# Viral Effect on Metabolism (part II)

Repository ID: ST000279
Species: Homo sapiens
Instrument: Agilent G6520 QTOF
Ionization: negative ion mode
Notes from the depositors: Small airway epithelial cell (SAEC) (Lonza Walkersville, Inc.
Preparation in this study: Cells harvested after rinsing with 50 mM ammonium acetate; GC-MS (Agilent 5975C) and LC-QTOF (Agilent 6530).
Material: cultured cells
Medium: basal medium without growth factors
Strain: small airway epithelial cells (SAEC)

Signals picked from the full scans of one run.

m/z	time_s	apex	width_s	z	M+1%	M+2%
763.341	177	1.4e4	7	1	36	14
462.297	178	7.1e3	11	1	37	-
776.550	178	6.3e3	17	1	38	16
399.071	178	4.8e3	25	-	-	-
469.283	178	3.9e3	9	-	-	-
321.210	178	3.8e3	9	1	20	-
381.230	179	9.4e3	8	1	22	9
480.306	179	7.5e3	12	1	30	-
425.256	179	6.1e3	10	1	26	-
747.516	180	3.4e4	17	1	45	14
337.209	180	1.0e4	8	1	21	-
502.292	180	5.8e3	11	1	29	-
465.303	181	4.9e4	9	1	32	10
436.282	181	1.4e4	11	1	27	9
215.033	181	8.5e3	34	-	-	-
807.420	181	8.0e3	9	1	48	22
820.409	181	5.3e3	12	1	46	-
1089.633	181	4.9e3	10	1	60	24
478.292	182	2.0e4	11	-	-	-
778.398	182	5.2e3	10	1	38	15
293.179	184	2.1e4	9	1	16	-
397.225	184	8.2e3	9	1	24	13
452.276	184	4.0e3	12	1	35	-
581.513	184	3.9e3	9	1	43	-
59.014	185	1.1e4	48	-	-	-
299.132	185	1.0e4	9	1	22	8
635.294	185	5.8e3	8	1	31	11
479.292	185	5.5e3	14	-	-	-
385.072	185	5.4e3	43	-	-	-
441.252	185	4.8e3	9	1	29	-
271.084	185	3.6e3	42	-	-	-
353.199	186	1.4e4	8	1	20	6
309.174	187	1.5e4	8	1	17	-
193.054	187	1.0e4	44	-	-	-
651.289	187	3.7e3	9	1	40	-
230.987	188	4.5e3	45	-	-	-
367.105	188	4.3e3	13	-	-	-
248.973	189	1.8e4	45	-	-	-
364.093	189	6.6e3	30	-	-	-
279.163	189	5.5e3	6	-	-	-
399.106	189	4.0e3	6	-	-	-
706.211	192	1.1e4	14	-	-	-
741.185	193	5.5e3	15	-	-	-
727.188	194	7.2e3	39	-	-	-
119.036	196	9.8e4	394	1	7	-
982.992	196	7.0e4	3	1	21	3
966.997	196	4.9e4	108	1	21	4
805.985	196	3.5e4	490	1	18	-
966.000	196	3.3e4	9	-	-	-
1033.987	196	2.1e4	3	1	24	-
996.012	196	1.9e4	3	1	24	-
325.183	196	1.2e4	5	-	-	-
1176.235	196	1.0e4	3	1	37	-
955.971	196	8.8e3	3	-	-	-
940.000	196	6.6e3	4	-	-	-
385.072	196	5.7e3	33	-	-	-
367.356	196	4.7e3	5	-	-	-
253.074	198	5.2e3	77	-	-	-
311.168	199	8.6e3	10	1	21	-
365.341	199	7.8e3	9	1	29	-
364.093	199	6.7e3	96	-	-	-
743.170	201	5.7e3	43	1	29	19
271.084	202	4.0e3	29	-	-	-
1069.305	204	4.2e3	34	1	42	-
342.113	205	9.7e4	54	1	23	3
423.110	205	1.1e4	29	-	-	-
337.310	205	7.4e3	11	1	25	-
248.973	206	1.8e4	41	-	-	-
529.157	206	5.7e3	42	-	-	-
399.084	207	5.1e3	24	-	-	-
89.025	209	8.2e3	88	-	-	-
311.295	209	5.9e3	10	1	27	-
134.047	214	2.6e5	22	1	7	-
887.564	214	5.7e4	14	1	50	-
309.279	214	9.7e3	11	1	24	-
885.549	215	3.8e4	13	1	53	-
209.083	215	1.9e4	10	1	11	-
551.200	215	6.7e3	10	1	25	-
883.533	217	9.6e3	13	1	55	-
305.248	218	1.1e4	12	1	23	-
307.263	218	8.0e3	12	1	25	-
249.021	218	6.2e3	9	-	-	-
283.264	219	8.9e5	11	1	18	2
285.100	219	1.9e4	337	-	-	-
379.250	219	9.9e3	13	1	28	14
625.379	219	7.4e3	12	1	38	13
463.322	219	4.0e3	12	1	40	-
861.548	220	6.3e4	14	1	50	-
859.533	220	3.5e4	14	1	51	-
472.201	220	2.6e4	33	1	23	-
509.349	220	4.7e3	13	1	35	-
365.265	220	3.8e3	15	1	23	-
847.561	220	3.7e3	13	1	50	44
130.087	221	1.9e5	30	-	-	-
857.516	221	9.4e3	13	1	50	-
328.230	222	5.5e3	10	-	-	-
845.551	222	3.5e3	14	-	-	-
494.183	223	5.2e3	30	1	28	-
728.387	223	4.1e3	14	1	42	20
281.248	225	1.8e5	12	1	19	-
835.532	225	5.0e4	15	1	45	14
131.090	225	1.3e4	31	1	12	-
310.147	225	6.7e3	22	-	-	-
833.517	226	5.6e4	15	1	48	-
269.248	226	1.0e4	13	1	19	-
215.033	226	9.6e3	40	1	11	32
166.051	226	8.1e3	10	1	14	-
113.024	226	4.8e3	48	-	-	-
831.501	227	8.5e3	15	1	47	-
386.271	227	8.0e3	15	1	31	11
367.105	227	6.5e3	36	-	-	-
271.227	227	4.7e3	12	1	21	-
279.232	229	1.9e4	12	1	25	-
255.233	231	7.4e5	11	1	17	2
807.501	231	3.2e4	12	1	45	23
384.257	231	9.3e3	13	1	30	-
351.221	231	6.4e3	12	1	27	17
179.056	232	3.0e4	79	1	9	-
296.135	232	2.5e4	21	1	17	5
805.486	232	1.1e4	11	1	51	-
198.075	232	7.8e3	55	-	-	-
597.343	232	4.1e3	13	1	40	-
449.293	232	4.1e3	11	1	32	-
481.319	234	8.1e3	12	1	31	-
358.241	235	2.5e4	13	1	23	8
297.243	235	2.4e4	13	1	22	-
700.357	235	8.3e3	13	1	37	14
269.148	235	5.2e3	18	1	21	-
253.217	237	5.3e4	13	1	19	-
241.217	239	1.3e4	14	1	19	-
342.149	240	5.6e4	11	-	-	-
255.133	240	4.5e4	38	-	-	-
116.072	241	2.0e6	41	-	-	-
509.287	241	1.8e4	14	1	27	-
336.249	241	7.4e3	33	-	-	-
156.064	242	9.4e3	45	-	-	-
117.075	244	1.2e5	41	-	-	-
328.143	244	4.8e4	38	-	-	-
193.054	244	1.3e4	311	-	-	-
227.202	246	4.2e4	12	1	15	2
118.076	247	1.3e4	41	-	-	-
329.145	248	8.6e3	36	-	-	-
234.042	249	5.2e3	43	-	-	-
176.045	250	1.9e4	292	-	-	-
269.214	250	8.6e3	17	-	-	-
480.168	251	3.2e4	46	1	23	-
271.104	251	1.2e4	39	-	-	-
314.104	251	3.7e3	42	-	-	-
225.185	252	3.8e3	14	-	-	-
256.136	255	6.2e3	37	-	-	-
299.259	257	2.5e5	13	1	20	3
378.088	257	2.6e4	94	-	-	-
379.081	258	6.8e4	95	1	15	-
496.143	258	6.7e3	46	-	-	-
458.187	259	4.1e5	39	1	19	4
597.247	259	1.3e4	39	-	-	-
472.182	259	5.5e3	16	-	-	-
641.373	259	5.2e3	14	-	-	-
502.151	259	4.5e3	46	-	-	-
377.085	260	1.9e5	94	-	-	-
823.289	262	6.3e3	44	-	-	-
598.250	262	3.7e3	38	1	32	-
822.285	266	1.7e4	44	-	-	-
199.170	266	8.8e3	16	1	15	-
844.267	267	3.7e3	43	-	-	-
207.069	268	9.2e4	300	-	-	-
244.137	268	9.1e3	14	1	16	7
209.069	268	5.4e3	273	-	-	-
838.260	268	5.2e3	44	-	-	-
586.253	270	5.4e3	14	1	32	-
1069.304	273	6.1e3	23	1	45	20
341.109	274	1.0e6	91	1	13	3
683.224	274	3.4e5	27	1	26	8
721.180	274	1.2e4	27	1	27	16
401.129	275	8.4e4	23	1	18	5
705.205	275	5.8e4	24	1	29	-
741.182	275	6.8e3	43	-	-	-
456.171	276	1.3e4	27	-	-	-
271.089	277	3.6e3	6	-	-	-
404.103	278	3.1e4	69	-	-	-
239.077	279	5.0e3	25	1	15	-
423.109	280	7.5e3	19	-	-	-
399.068	281	5.3e3	50	-	-	-
405.107	281	4.9e3	72	1	33	-
171.139	283	1.1e4	21	1	12	-
253.122	287	1.2e4	15	1	22	-
114.056	288	3.9e4	39	-	-	-
253.074	289	4.8e3	130	-	-	-
175.043	293	1.5e5	292	-	-	-
164.072	294	3.5e4	20	1	13	-
157.123	295	4.0e4	19	1	11	-
1151.706	298	1.4e4	20	1	68	50
545.198	299	4.0e3	18	-	-	-
415.154	301	5.0e3	13	-	-	-
148.044	302	1.8e4	27	1	10	-
138.020	303	6.9e3	14	1	14	-
241.039	303	3.7e3	22	-	-	-
280.985	303	3.6e3	118	-	-	-
129.056	304	1.5e4	30	-	-	-
203.082	305	9.4e4	21	1	14	2
415.153	305	4.7e3	22	1	34	-
429.165	305	3.5e3	20	1	36	27
282.084	306	1.0e4	35	-	-	-
599.319	306	7.6e3	25	1	36	-
143.107	306	5.2e3	41	-	-	-
225.069	307	1.0e4	21	-	-	-
177.042	308	7.5e3	258	-	-	-
249.028	310	5.5e3	7	1	17	-
187.134	313	4.2e3	47	-	-	-
597.303	315	3.6e3	28	-	-	-
249.030	323	7.6e3	123	-	-	-
253.020	323	3.7e3	50	1	22	-
813.546	324	5.6e3	20	-	-	-
812.542	327	1.1e4	21	-	-	-
814.557	328	8.3e3	20	1	44	-
271.084	328	4.3e3	239	-	-	-
810.525	329	6.7e3	25	-	-	-
788.543	336	4.5e4	24	1	47	12
786.528	337	3.5e4	24	1	48	-
784.511	341	5.4e3	26	1	46	-
782.493	349	3.7e3	26	-	-	-
760.512	351	3.6e4	25	1	46	-
135.031	351	2.7e4	28	-	-	-
759.499	351	6.5e3	24	-	-	-
758.496	354	1.3e4	26	-	-	-
157.013	354	5.1e3	29	-	-	-
732.481	364	5.8e3	29	1	43	28
248.972	370	1.7e4	314	-	-	-
233.045	370	1.1e4	150	-	-	-
325.024	380	4.0e3	87	1	20	-
253.020	383	3.7e3	107	-	-	-
230.988	386	3.5e3	10	-	-	-
268.076	387	6.1e3	40	-	-	-
289.059	387	5.7e3	35	1	21	-
164.036	388	4.2e3	27	-	-	-
267.073	394	4.3e4	40	-	-	-
154.947	400	6.8e3	166	-	-	-
249.033	411	7.9e3	6	-	-	-
180.066	416	1.3e4	46	-	-	-
285.045	418	5.1e3	220	-	-	-
274.054	420	4.0e3	154	-	-	-
242.176	421	3.5e3	76	-	-	-
172.958	422	1.1e4	167	-	-	-
247.048	424	1.5e4	156	-	-	-
249.032	428	7.6e3	31	-	-	-
253.074	428	5.0e3	120	-	-	-
118.051	431	1.1e4	66	-	-	-
1040.038	432	1.2e4	4	1	30	7
1176.234	432	1.1e4	4	1	42	-
983.993	432	1.0e4	4	-	-	-
253.217	432	3.7e3	61	-	-	-
183.017	443	7.7e3	58	-	-	-
147.066	452	6.6e3	63	-	-	-
127.051	454	6.4e4	66	-	-	-
145.062	456	7.2e5	67	-	-	-
128.037	456	2.1e4	66	-	-	-
358.134	456	3.9e3	52	-	-	-
109.041	457	6.5e3	65	-	-	-
146.064	459	4.3e4	67	-	-	-
357.132	459	1.7e4	52	-	-	-
497.136	460	7.8e3	46	1	24	-
329.086	461	2.2e4	47	-	-	-
286.101	472	5.7e3	97	-	-	-
230.987	475	3.6e3	146	-	-	-
481.162	477	2.0e4	45	1	23	-
343.093	477	8.1e3	60	-	-	-
649.214	478	5.6e3	41	1	28	-
121.029	478	4.7e3	69	-	-	-
313.112	479	1.1e5	52	1	13	3
351.071	479	5.2e3	48	-	-	-
335.094	480	1.5e4	51	1	14	3
503.145	480	5.6e3	33	1	22	-
167.043	482	4.7e4	63	-	-	-
357.074	483	4.2e3	12	-	-	-
539.121	489	6.4e3	17	1	19	39
373.067	489	6.4e3	20	1	15	-
387.045	490	3.9e3	20	1	17	44
227.065	493	1.2e4	49	-	-	-
371.070	494	1.6e4	22	-	-	-
429.028	496	7.2e3	22	1	16	74
204.023	497	3.8e3	29	-	-	-
205.018	498	1.8e4	29	-	-	-
260.978	500	8.2e3	24	-	-	-
486.986	500	4.0e3	21	1	18	95
203.020	501	5.1e4	27	-	-	-
262.976	501	6.0e3	24	-	-	-
257.072	501	5.3e3	24	1	10	-
225.002	501	4.1e3	33	-	-	-
320.934	505	4.5e3	25	-	-	-
378.892	508	4.1e3	23	-	-	-
318.937	509	4.4e3	25	-	-	-
248.043	517	4.1e3	92	-	-	-
263.053	520	4.3e3	80	-	-	-
249.037	523	1.3e4	96	-	-	-
197.807	524	4.8e3	50	-	-	-
195.810	524	4.2e3	39	-	-	-
214.025	525	4.1e3	19	-	-	-
92.928	526	1.0e4	41	-	-	-
221.012	526	4.7e3	37	-	-	-
160.841	526	4.3e3	85	-	-	-
152.883	527	5.3e3	28	-	-	-
247.041	528	3.0e4	91	-	-	-
274.051	528	4.9e3	85	-	-	-
270.975	528	4.8e3	26	-	-	-
212.020	529	1.1e4	38	1	11	-
268.800	529	1.1e4	23	-	-	-
261.057	529	1.0e4	87	-	-	-
266.803	530	6.7e3	24	-	-	-
270.797	530	6.6e3	23	-	-	-
94.925	531	6.7e3	39	-	-	-
150.886	531	5.0e3	28	-	-	-
162.839	532	4.0e3	85	-	-	-
214.024	534	3.9e3	6	-	-	-
528.880	535	5.3e3	18	1	14	72
419.084	535	5.1e3	36	1	31	-
202.052	535	4.1e3	24	-	-	-
309.081	536	6.4e3	33	1	23	-
405.070	536	4.7e3	30	1	29	-
468.924	539	1.0e4	56	1	12	-
154.062	542	8.3e4	58	1	9	1
392.159	543	1.3e4	26	-	-	-
414.141	544	6.7e3	26	-	-	-
131.046	558	6.5e3	58	-	-	-
411.201	560	6.2e3	46	-	-	-
877.164	562	3.8e3	50	-	-	-
649.300	563	6.4e3	68	-	-	-
131.081	564	4.9e3	59	-	-	-
173.104	566	2.2e4	43	-	-	-
218.103	572	3.8e3	35	-	-	-
296.052	573	3.4e4	51	-	-	-
729.005	575	6.8e3	52	1	25	-
355.005	576	3.1e4	53	1	12	-
472.919	576	7.2e3	56	-	-	-
616.087	576	6.1e3	52	-	-	-
116.972	576	4.9e3	74	-	-	-
410.966	577	1.9e4	55	-	-	-
673.044	577	1.7e4	51	1	22	43
671.046	577	1.5e4	52	-	-	-
299.046	577	6.7e3	47	1	13	-
295.050	578	3.3e5	51	-	-	-
297.047	579	1.2e5	51	-	-	-
412.963	579	2.0e4	54	1	12	36
873.169	579	1.4e4	51	-	-	-
470.921	579	1.3e4	56	1	14	-
933.125	579	8.1e3	51	-	-	-
354.010	579	5.3e3	52	-	-	-
788.961	579	4.8e3	54	-	-	-
935.123	579	3.9e3	52	1	33	-
980.017	580	3.3e5	788	1	21	-
955.971	580	1.8e4	33	1	19	34
880.022	580	8.2e3	788	1	23	-
705.991	580	6.2e3	788	-	-	-
357.004	581	6.6e3	52	-	-	-
311.024	581	4.2e3	55	-	-	-
672.049	581	3.6e3	52	-	-	-
353.007	582	4.1e4	53	-	-	-
613.087	582	3.4e4	51	1	23	80
731.002	582	9.2e3	52	-	-	-
298.049	583	1.3e4	50	-	-	-
732.999	583	5.3e3	52	1	28	31
790.958	583	3.8e3	54	-	-	-
876.169	583	3.7e3	51	-	-	-
991.084	584	5.7e3	50	-	-	-
187.042	585	1.2e5	19	1	8	2
555.129	585	6.0e4	52	1	22	46
186.045	585	2.7e4	20	-	-	-
1010.027	585	6.9e3	41	-	-	-
931.128	585	6.8e3	51	-	-	-
617.083	585	6.7e3	50	-	-	-
115.021	585	6.1e3	24	-	-	-
1193.206	585	4.1e3	50	1	44	-
185.994	585	3.7e3	30	-	-	-
1133.250	586	6.0e3	50	1	48	102
874.171	586	4.4e3	50	-	-	-
221.012	586	4.3e3	13	-	-	-
815.210	587	3.3e4	51	1	30	53
875.167	587	1.2e4	50	-	-	-
146.983	587	1.1e4	25	-	-	-
201.037	587	6.9e3	13	-	-	-
148.982	587	4.2e3	24	-	-	-
376.987	587	3.6e3	58	-	-	-
374.989	588	5.2e3	59	-	-	-
89.025	589	6.9e3	31	-	-	-
407.063	589	6.0e3	11	1	16	37
171.027	590	1.5e4	19	-	-	-
317.031	590	1.5e4	61	1	13	39
1075.291	590	1.1e4	51	1	42	59
349.104	591	3.2e4	12	1	14	7
377.050	591	5.6e3	56	-	-	-
431.107	591	4.7e3	11	-	-	-
577.110	592	8.6e3	15	1	21	-
371.085	592	8.2e3	11	1	18	-
609.183	593	5.7e3	11	1	24	17
837.191	593	4.8e3	17	1	39	-
661.096	593	3.9e3	6	-	-	-
433.183	598	4.5e3	32	-	-	-
500.171	603	1.3e4	75	-	-	-
136.007	603	5.9e3	37	-	-	-
581.170	606	3.8e3	25	1	29	-
498.173	607	1.1e5	75	-	-	-
